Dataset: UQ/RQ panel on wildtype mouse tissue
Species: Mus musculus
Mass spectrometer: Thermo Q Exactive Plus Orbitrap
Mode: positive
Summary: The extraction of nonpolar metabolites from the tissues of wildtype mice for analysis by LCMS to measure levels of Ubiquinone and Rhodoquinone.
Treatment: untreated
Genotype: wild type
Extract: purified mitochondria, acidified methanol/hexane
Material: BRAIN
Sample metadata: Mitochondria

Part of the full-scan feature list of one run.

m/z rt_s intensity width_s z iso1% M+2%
732.582 6 4.0e5 3 - - -
884.533 6 1.5e5 4 - - -
884.543 8 1.6e5 6 - - -
733.573 16 1.5e5 3 - - -
830.501 20 1.5e5 17 - - -
884.539 24 1.7e5 14 - - -
884.545 25 1.7e5 1 - - -
715.208 26 2.2e5 3 - - -
723.187 26 2.0e5 3 1 32 13
709.200 27 1.8e5 4 1 29 -
769.186 27 1.9e5 3 1 34 -
707.221 27 3.8e5 4 - - -
739.159 27 3.1e5 4 1 33 -
812.605 27 2.8e5 1 - - -
798.537 28 4.6e5 23 - - -
748.531 28 1.7e5 4 - - -
720.562 28 4.3e5 1 - - -
761.588 29 5.7e6 3 1 39 11
731.604 29 4.1e6 3 1 42 11
815.698 29 2.9e6 3 1 52 16
810.599 29 2.0e6 3 1 50 -
702.266 29 1.8e6 3 1 29 -
788.616 29 1.8e6 3 1 44 -
786.599 29 1.7e6 3 1 44 -
900.740 29 1.4e6 3 1 60 19
834.603 29 1.2e6 3 1 51 -
813.690 29 8.5e5 3 - - -
806.571 29 7.8e5 4 1 54 -
758.571 29 6.8e5 4 1 37 -
812.627 29 5.4e5 1 - - -
926.755 29 4.8e5 2 1 59 17
814.670 29 4.7e5 3 - - -
874.727 29 3.0e5 2 1 72 17
635.539 29 2.8e5 5 1 52 14
685.239 29 2.5e5 3 - - -
801.688 29 2.2e5 3 1 48 21
776.558 29 1.3e7 15 1 50 15
744.554 29 3.1e6 13 1 48 -
752.559 29 1.3e6 9 1 51 -
820.619 29 2.1e5 3 1 58 32
721.588 29 1.6e5 3 - - -
884.747 29 1.5e5 1 - - -
712.197 29 1.6e5 3 2 57 -
989.661 29 7.6e5 1 1 56 23
997.668 29 4.4e5 1 - - -
981.695 29 2.5e5 1 1 56 -
608.386 29 1.6e5 1 1 31 -
686.315 29 1.0e6 1 1 34 22
907.423 29 2.8e5 1 - - -
807.329 29 2.2e5 1 1 32 -
664.333 29 2.0e5 1 1 34 -
703.305 30 3.8e5 1 1 35 21
603.204 30 9.8e5 1 1 25 11
812.545 30 2.5e5 3 - - -
720.295 30 1.1e6 1 1 32 19
619.167 30 1.6e5 1 1 25 -
736.261 30 1.5e5 0 - - -
752.241 30 1.6e5 1 - - -
841.299 30 1.5e5 2 1 40 -
698.313 30 7.6e5 1 1 30 20
639.257 30 5.8e5 1 1 26 15
958.394 30 2.9e5 1 1 44 29
969.683 30 2.2e5 2 - - -
877.347 30 1.5e5 1 1 40 25
982.652 31 8.0e5 2 1 55 -
936.412 31 3.2e5 1 1 49 42
843.281 31 3.1e5 1 1 36 -
608.235 31 2.3e5 1 2 43 -
886.358 31 1.9e5 1 2 83 -
715.303 31 2.0e7 1 1 32 20
953.401 31 7.2e6 1 1 47 29
975.382 31 3.6e6 1 1 42 31
953.902 31 9.3e5 1 1 54 16
834.356 31 7.4e5 1 2 79 -
734.279 31 6.7e5 1 1 51 17
615.228 31 5.6e5 1 2 53 -
734.766 31 4.3e5 1 1 39 12
623.214 31 4.3e5 1 2 58 -
964.391 31 3.0e5 1 2 81 -
835.848 31 2.6e5 1 2 58 -
845.348 31 2.4e5 1 2 82 -
742.265 31 2.1e5 1 2 57 -
853.329 31 1.9e5 1 2 58 -
737.285 31 6.9e6 2 1 32 22
998.681 31 3.8e5 2 1 36 -
968.675 31 3.3e5 2 - - -
727.284 31 1.8e5 1 2 68 -
726.290 31 1.6e5 1 2 57 -
769.224 31 1.6e6 1 1 34 39
753.252 31 8.2e5 2 1 36 23
956.634 31 6.5e5 2 1 56 -
972.671 31 2.3e5 2 1 64 -
759.265 31 1.6e5 2 - - -
812.530 37 3.8e5 6 - - -
794.564 38 1.1e6 127 - - -
635.540 39 1.8e5 73 - - -
889.615 41 2.4e5 3 - - -
647.368 42 2.8e5 2 1 37 -
835.618 42 2.4e5 27 - - -
733.598 42 2.1e5 1 - - -
807.583 43 1.9e5 7 - - -
788.627 43 7.4e5 42 1 49 -
808.589 43 5.0e5 52 1 46 -
834.614 43 4.6e5 16 - - -
806.577 43 3.3e5 7 - - -
904.590 44 1.3e6 161 1 55 23
889.576 44 1.6e5 193 - - -
798.538 44 7.4e5 39 - - -
909.543 44 3.2e5 7 1 55 -
806.559 44 3.1e5 1 - - -
790.533 45 8.0e5 70 - - -
814.528 45 5.8e5 6 1 50 -
799.542 45 3.7e5 41 - - -
791.540 45 3.9e5 70 - - -
807.559 46 1.5e5 1 - - -
806.559 46 2.8e5 1 - - -
959.609 47 6.0e5 1 1 47 15
731.602 48 2.1e6 96 1 41 10
812.541 51 3.5e5 11 - - -
834.592 53 3.0e5 2 - - -
751.516 53 3.4e5 2 - - -
834.618 55 3.1e5 1 - - -
812.521 56 3.8e5 5 - - -
745.557 56 1.3e6 76 - - -
664.461 57 1.7e5 2 1 39 -
620.437 58 1.6e5 2 1 44 -
733.598 62 2.0e5 1 - - -
688.520 62 1.9e5 2 1 41 13
644.495 64 2.6e5 2 1 35 10
600.466 66 2.1e5 3 1 49 11
835.624 68 1.5e5 2 - - -
884.543 68 1.7e5 162 - - -
658.510 74 1.5e5 3 1 38 13
812.526 76 4.2e5 71 - - -
614.483 76 1.8e5 3 1 36 13
672.525 86 1.8e5 3 1 42 14
788.629 91 4.9e5 1 - - -
788.611 93 4.6e5 10 - - -
788.630 103 4.4e5 1 - - -
788.611 123 5.1e5 20 - - -
788.628 125 5.3e5 3 - - -
788.611 125 5.0e5 1 - - -
774.538 129 4.1e5 57 1 50 -
795.569 129 3.0e5 157 - - -
702.543 129 1.8e6 102 - - -
788.627 129 7.5e5 5 - - -
800.549 129 2.1e5 12 1 42 -
782.569 129 1.2e6 10 - - -
812.542 129 3.7e5 2 - - -
757.592 129 3.3e5 170 - - -
785.589 129 1.9e5 13 - - -
834.614 129 5.0e5 5 - - -
759.578 129 1.5e5 153 - - -
832.594 129 1.6e5 6 - - -
783.572 130 5.8e5 10 - - -
752.559 130 4.7e6 108 1 50 20
778.570 130 2.3e6 141 1 44 26
703.546 130 7.9e5 99 - - -
756.587 130 7.5e5 172 - - -
724.527 130 1.7e5 44 - - -
834.592 147 3.4e5 15 - - -
834.593 150 3.5e5 2 - - -
834.593 152 3.8e5 2 - - -
814.520 156 1.5e5 4 - - -
729.562 159 1.4e6 121 - - -
750.540 159 3.0e5 88 - - -
814.541 159 1.7e5 3 - - -
728.559 159 3.0e6 121 - - -
788.627 159 7.2e5 5 - - -
751.546 159 1.5e5 73 - - -
788.611 162 5.1e5 11 - - -
814.520 162 1.5e5 1 - - -
814.543 163 1.6e5 1 - - -
814.522 164 1.5e5 2 - - -
814.543 168 1.6e5 1 - - -
788.629 173 5.4e5 1 - - -
814.545 173 1.7e5 1 - - -
704.555 173 4.0e5 138 - - -
814.522 174 1.5e5 3 - - -
814.545 178 1.6e5 22 - - -
789.642 188 1.7e5 9 - - -
789.619 188 1.6e5 9 - - -
814.528 192 1.5e5 8 - - -
814.548 204 1.5e5 13 - - -
858.523 226 3.8e5 57 1 66 -
890.654 230 2.2e5 4 1 50 23
840.557 230 2.0e5 60 - - -
652.537 233 3.1e5 68 - - -
818.574 234 2.0e5 17 - - -
771.573 235 3.3e5 97 - - -
828.551 235 1.2e6 6 1 48 19
759.569 235 2.4e5 4 - - -
922.722 235 1.8e5 6 1 58 -
898.735 235 1.6e5 14 - - -
767.565 235 1.5e5 43 - - -
806.569 236 1.4e7 12 1 51 19
815.701 236 2.3e6 12 1 53 16
756.559 236 1.4e6 6 1 45 -
856.582 236 4.8e5 6 1 50 -
804.556 236 4.4e5 6 1 46 -
706.539 236 3.7e5 14 1 43 -
854.566 236 2.2e5 7 1 55 -
748.625 236 1.8e5 3 - - -
760.585 237 1.8e7 12 1 48 -
734.570 237 1.4e7 12 1 44 11
834.600 237 6.3e6 11 1 51 -
782.569 237 6.0e6 12 1 49 24
810.600 237 5.2e6 13 1 52 16
762.604 237 3.0e6 6 1 26 5
832.584 237 2.9e6 12 1 56 -
786.601 237 2.5e6 12 1 47 -
788.620 237 2.4e6 11 1 45 13
900.741 237 2.3e6 14 1 58 18
926.757 237 6.9e5 14 1 62 21
758.575 237 6.5e5 12 - - -
732.577 237 5.5e5 5 - - -
820.610 237 2.4e5 15 1 49 -
720.577 237 3.8e5 13 1 41 10
755.575 237 3.6e5 141 - - -
860.625 237 1.7e5 11 1 53 -
858.501 238 2.7e5 5 1 65 -
952.774 238 1.5e5 15 1 63 -
772.586 238 1.6e5 17 - - -
705.561 238 1.5e5 112 - - -
836.538 239 1.0e7 35 1 55 16
763.504 239 5.3e5 6 1 45 15
695.500 239 1.8e5 5 1 64 21
762.491 240 7.6e5 5 - - -
796.585 241 4.8e6 15 1 51 14
874.726 241 5.0e5 14 1 55 15
655.566 242 2.4e5 14 1 49 -
812.512 242 3.6e6 5 1 54 15
738.505 243 1.2e6 6 1 46 15
716.556 243 1.8e5 19 - - -
744.599 245 2.9e6 3 1 48 30
726.589 245 1.8e6 3 1 45 -
766.572 245 4.4e5 9 1 45 -
628.195 245 1.8e6 2 1 55 44
790.538 246 1.9e5 6 - - -
840.536 246 1.5e5 12 - - -
634.453 246 1.5e5 13 - - -
620.438 247 1.8e5 30 1 39 16
770.612 248 4.3e5 2 1 53 -
648.387 248 2.9e5 3 1 28 -
672.518 249 2.0e5 16 1 45 -
628.499 249 1.7e5 14 1 38 -
728.605 250 3.5e6 3 1 47 -
710.596 250 1.2e6 3 1 45 13
750.589 250 1.1e6 4 1 53 -
708.489 251 1.6e5 10 - - -
752.600 253 2.5e5 3 1 33 -
632.486 253 2.1e5 13 2 77 -
603.455 253 1.7e5 13 1 41 -
702.215 255 2.3e6 2 1 66 52
632.395 255 9.7e5 2 1 42 -
615.369 255 6.9e5 2 1 42 13
607.391 255 5.4e5 2 1 38 -
680.477 255 1.6e5 15 - - -
772.632 255 7.9e5 3 1 51 -
794.612 255 7.4e5 4 1 48 -
754.624 255 5.8e5 4 1 51 -
934.565 255 3.4e5 6 1 63 -
735.562 255 1.9e5 6 1 58 -
700.539 255 1.5e5 6 - - -
720.553 256 3.3e5 9 - - -
796.596 256 2.7e5 5 - - -
661.507 256 2.5e5 10 2 78 -
725.512 256 2.1e5 2 - - -
746.580 256 3.7e5 4 1 51 -
691.029 256 2.1e5 10 - - -
824.662 258 7.8e5 4 1 51 -
798.648 258 1.6e6 6 1 52 -
820.627 258 1.4e6 6 1 52 -
780.637 258 1.2e6 6 1 52 -
846.642 258 5.7e5 4 1 59 -
962.633 258 5.5e5 2 1 64 -
836.606 258 3.4e5 6 1 56 -
777.567 258 2.5e5 2 - - -
656.508 258 2.2e5 7 1 50 -
728.593 258 2.1e5 3 - - -
618.585 258 2.0e5 6 - - -
735.574 259 2.3e5 2 - - -
811.597 259 2.0e5 5 - - -
843.716 259 1.9e5 3 - - -
782.656 259 2.7e6 3 1 50 -
804.634 259 1.6e6 3 1 53 -
764.645 259 9.5e5 3 1 52 -
682.452 259 6.1e5 2 - - -
756.639 259 5.9e5 3 1 47 -
778.611 259 4.1e5 2 - - -
698.454 259 3.2e5 2 - - -
827.713 259 2.7e5 2 - - -
602.590 259 2.6e5 3 - - -
738.638 259 2.4e5 4 1 46 20
615.368 259 1.7e5 3 1 35 -
647.421 260 3.3e5 3 - - -
690.527 260 2.9e5 10 1 46 -
712.470 261 7.2e5 3 1 44 -
695.444 261 7.0e5 3 - - -
768.649 261 1.6e5 4 1 49 -
830.648 261 1.2e6 3 1 55 18
790.659 261 6.3e5 4 1 53 -
719.547 261 2.8e5 10 2 87 -
749.070 261 2.3e5 9 1 26 -
807.111 261 1.9e5 6 1 32 -
679.450 262 5.5e6 2 1 47 -
696.474 262 2.6e6 2 1 46 -
776.234 262 1.7e6 2 1 76 61
724.505 262 7.3e5 3 1 49 -
777.588 262 2.8e5 6 2 82 -
752.524 262 2.1e5 3 - - -
812.664 263 6.3e5 6 1 51 -
834.639 263 5.2e5 6 1 73 39
794.650 263 4.5e5 6 1 51 -
774.610 263 1.5e6 3 1 48 19
779.558 263 9.7e5 3 - - -
753.545 263 4.8e5 2 - - -
780.575 263 4.4e5 2 - - -
807.578 264 2.0e5 2 - - -
848.657 264 2.5e6 5 1 55 18
866.635 264 2.3e5 6 1 41 -
664.620 264 1.8e5 5 - - -
838.618 265 4.3e5 4 1 51 -
819.658 266 1.9e5 5 - - -
602.491 266 1.9e5 4 - - -
647.423 267 1.5e6 2 1 44 -
726.483 267 2.2e5 2 - - -
649.402 268 1.4e6 2 1 44 12
694.457 268 2.7e5 4 1 51 -
663.451 269 2.7e5 24 - - -
666.426 269 2.6e5 2 - - -
855.739 269 2.5e6 2 1 58 18
765.586 269 1.5e6 4 1 39 -
883.773 269 7.1e5 3 - - -
871.743 269 2.9e5 6 - - -
672.535 269 2.0e5 3 - - -
810.682 270 1.1e8 5 1 54 17
612.607 270 1.5e6 5 1 45 25
810.996 270 8.3e5 5 1 50 -
810.933 270 7.0e5 4 - - -
810.363 270 6.0e5 5 1 56 -
832.922 270 3.4e5 5 - - -
811.088 270 3.1e5 5 - - -
740.573 270 2.2e5 4 1 37 -
869.711 270 2.2e5 2 - - -
810.275 270 2.1e5 5 - - -
790.641 270 1.9e5 6 - - -
773.443 270 1.7e5 49 - - -
832.663 270 5.9e7 5 1 53 -
792.672 270 4.4e7 5 1 53 16
630.617 270 1.4e7 5 1 46 12
784.668 270 1.2e7 5 1 52 -
648.628 270 6.0e6 5 1 47 25
766.660 270 5.2e6 4 1 56 16
806.667 270 5.1e6 3 - - -
604.603 270 1.9e6 3 1 27 -
786.686 270 1.8e6 5 - - -
622.611 270 7.6e5 5 1 35 -
818.646 270 6.8e5 6 1 52 -
641.366 270 4.6e5 34 - - -
832.991 270 4.1e5 5 - - -
685.392 270 3.7e5 29 1 46 18
729.418 270 3.3e5 24 - - -
628.606 270 3.1e5 6 - - -
927.755 270 2.6e5 6 - - -
924.745 270 1.7e5 2 - - -
814.678 271 9.2e6 5 1 52 16
796.677 271 8.5e6 4 1 55 -
826.676 271 7.9e6 5 1 53 -
808.674 271 7.5e6 5 1 52 -
800.662 271 5.8e6 6 1 49 -
760.585 271 4.3e6 4 - - -
783.673 271 2.8e6 5 - - -
634.614 271 2.1e6 3 1 53 11
646.613 271 1.8e6 5 1 44 -
900.743 271 1.5e6 6 1 57 19
620.598 271 1.4e6 5 1 42 -
735.571 271 1.4e6 5 - - -
728.560 271 6.9e5 5 1 48 -
664.622 271 6.9e5 5 1 43 -
652.625 271 6.7e5 3 1 43 15
746.576 271 6.4e5 5 1 46 -
640.624 271 4.9e5 5 1 32 -
616.600 271 4.4e5 5 1 59 -
666.634 271 4.2e5 5 1 31 25
638.605 271 4.1e5 6 1 38 -
788.517 271 4.1e5 3 - - -
874.730 271 3.9e5 5 1 56 -
738.506 271 3.1e5 5 - - -
903.571 271 2.8e5 3 1 69 -
780.590 271 2.8e5 2 - - -
602.589 271 2.6e5 5 - - -
764.518 271 2.0e5 6 - - -
667.653 271 1.8e5 5 - - -
848.647 272 1.3e7 5 1 54 -
836.659 272 8.8e6 4 1 52 -
813.693 272 4.5e6 5 - - -
781.578 272 4.0e6 3 - - -
852.633 272 1.4e6 3 1 47 -
864.633 272 1.0e6 5 1 55 -
